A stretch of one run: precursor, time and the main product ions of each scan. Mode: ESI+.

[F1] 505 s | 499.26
* x = 499.27; relInt = 100
* x = 226.95; relInt = 40
* x = 362.91; relInt = 36
* x = 392.82; relInt = 20
* x = 294.93; relInt = 20
* x = 331.27; relInt = 20
* x = 365.13; relInt = 19
* x = 114.13; relInt = 18
* x = 464.76; relInt = 15
* x = 499.36; relInt = 15
* x = 388.86; relInt = 15
* x = 370.82; relInt = 14
* x = 320.86; relInt = 13
* x = 396.31; relInt = 13

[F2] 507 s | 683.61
* x = 353.30; relInt = 100
* x = 343.22; relInt = 18
* x = 612.88; relInt = 15
* x = 326.27; relInt = 14
* x = 164.95; relInt = 13
* x = 263.12; relInt = 13
* x = 94.94; relInt = 13
* x = 536.50; relInt = 12
* x = 337.11; relInt = 11
* x = 476.94; relInt = 11
* x = 113.86; relInt = 10
* x = 354.30; relInt = 9
* x = 252.87; relInt = 7
* x = 260.89; relInt = 7

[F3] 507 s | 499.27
* x = 226.95; relInt = 100
* x = 499.36; relInt = 78
* x = 499.27; relInt = 49
* x = 385.30; relInt = 22
* x = 420.31; relInt = 22
* x = 133.09; relInt = 22
* x = 179.19; relInt = 21
* x = 433.56; relInt = 20
* x = 496.34; relInt = 20
* x = 367.05; relInt = 19
* x = 227.96; relInt = 19
* x = 252.88; relInt = 19
* x = 353.30; relInt = 18
* x = 300.25; relInt = 18

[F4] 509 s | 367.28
* x = 367.28; relInt = 100
* x = 365.13; relInt = 30
* x = 297.27; relInt = 7
* x = 80.12; relInt = 7
* x = 211.74; relInt = 6
* x = 183.62; relInt = 6
* x = 294.52; relInt = 5
* x = 205.58; relInt = 5
* x = 367.18; relInt = 5
* x = 258.57; relInt = 5
* x = 309.28; relInt = 5
* x = 315.20; relInt = 5
* x = 156.95; relInt = 5
* x = 258.35; relInt = 5

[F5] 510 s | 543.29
* x = 543.30; relInt = 100
* x = 543.39; relInt = 49
* x = 336.93; relInt = 36
* x = 226.95; relInt = 19
* x = 525.40; relInt = 16
* x = 337.09; relInt = 16
* x = 142.93; relInt = 15
* x = 410.16; relInt = 14
* x = 268.95; relInt = 13
* x = 496.97; relInt = 12
* x = 270.97; relInt = 12
* x = 307.89; relInt = 12
* x = 448.76; relInt = 12
* x = 340.04; relInt = 12

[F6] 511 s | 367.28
* x = 367.28; relInt = 100
* x = 365.13; relInt = 65
* x = 97.74; relInt = 26
* x = 259.62; relInt = 25
* x = 188.98; relInt = 24
* x = 316.99; relInt = 23
* x = 279.15; relInt = 21
* x = 224.50; relInt = 21
* x = 166.36; relInt = 20
* x = 185.51; relInt = 19
* x = 302.21; relInt = 17
* x = 128.56; relInt = 15
* x = 287.28; relInt = 14
* x = 323.72; relInt = 13

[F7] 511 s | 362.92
* x = 226.95; relInt = 100
* x = 363.18; relInt = 41
* x = 305.50; relInt = 30
* x = 352.17; relInt = 25
* x = 158.96; relInt = 22
* x = 361.16; relInt = 20
* x = 297.24; relInt = 20
* x = 163.19; relInt = 19
* x = 361.32; relInt = 18
* x = 294.95; relInt = 18
* x = 105.03; relInt = 17
* x = 184.44; relInt = 17
* x = 322.72; relInt = 16
* x = 227.96; relInt = 16

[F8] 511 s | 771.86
* x = 226.95; relInt = 100
* x = 634.89; relInt = 29
* x = 755.29; relInt = 21
* x = 769.81; relInt = 18
* x = 362.94; relInt = 18
* x = 560.70; relInt = 16
* x = 498.90; relInt = 16
* x = 158.96; relInt = 16
* x = 242.92; relInt = 15
* x = 233.11; relInt = 15
* x = 769.59; relInt = 15
* x = 227.95; relInt = 14
* x = 430.92; relInt = 14
* x = 499.27; relInt = 14

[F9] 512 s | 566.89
* x = 226.95; relInt = 100
* x = 430.91; relInt = 52
* x = 362.92; relInt = 41
* x = 347.01; relInt = 40
* x = 294.94; relInt = 35
* x = 432.87; relInt = 31
* x = 214.44; relInt = 31
* x = 485.39; relInt = 31
* x = 526.43; relInt = 29
* x = 197.72; relInt = 27
* x = 277.15; relInt = 27
* x = 158.97; relInt = 26
* x = 250.16; relInt = 26
* x = 403.32; relInt = 24

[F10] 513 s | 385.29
* x = 385.29; relInt = 100
* x = 314.27; relInt = 33
* x = 385.23; relInt = 30
* x = 250.89; relInt = 30
* x = 366.29; relInt = 27
* x = 337.83; relInt = 24
* x = 190.73; relInt = 23
* x = 383.33; relInt = 23
* x = 383.27; relInt = 19

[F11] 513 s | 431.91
* x = 226.95; relInt = 100
* x = 362.92; relInt = 19
* x = 158.96; relInt = 16
* x = 388.85; relInt = 15
* x = 120.41; relInt = 15
* x = 195.12; relInt = 14
* x = 252.87; relInt = 14
* x = 294.97; relInt = 14
* x = 426.17; relInt = 13
* x = 429.32; relInt = 13
* x = 184.89; relInt = 12
* x = 227.95; relInt = 12
* x = 430.33; relInt = 12
* x = 175.96; relInt = 12

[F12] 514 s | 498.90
* x = 226.95; relInt = 100
* x = 184.90; relInt = 23
* x = 197.28; relInt = 22
* x = 498.92; relInt = 20
* x = 195.13; relInt = 19
* x = 117.30; relInt = 18
* x = 362.94; relInt = 18
* x = 420.39; relInt = 16
* x = 169.36; relInt = 15
* x = 274.17; relInt = 15
* x = 111.95; relInt = 14
* x = 429.34; relInt = 13
* x = 430.93; relInt = 13
* x = 111.12; relInt = 13

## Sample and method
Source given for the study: Homo sapiens
Mass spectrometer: maXis
Data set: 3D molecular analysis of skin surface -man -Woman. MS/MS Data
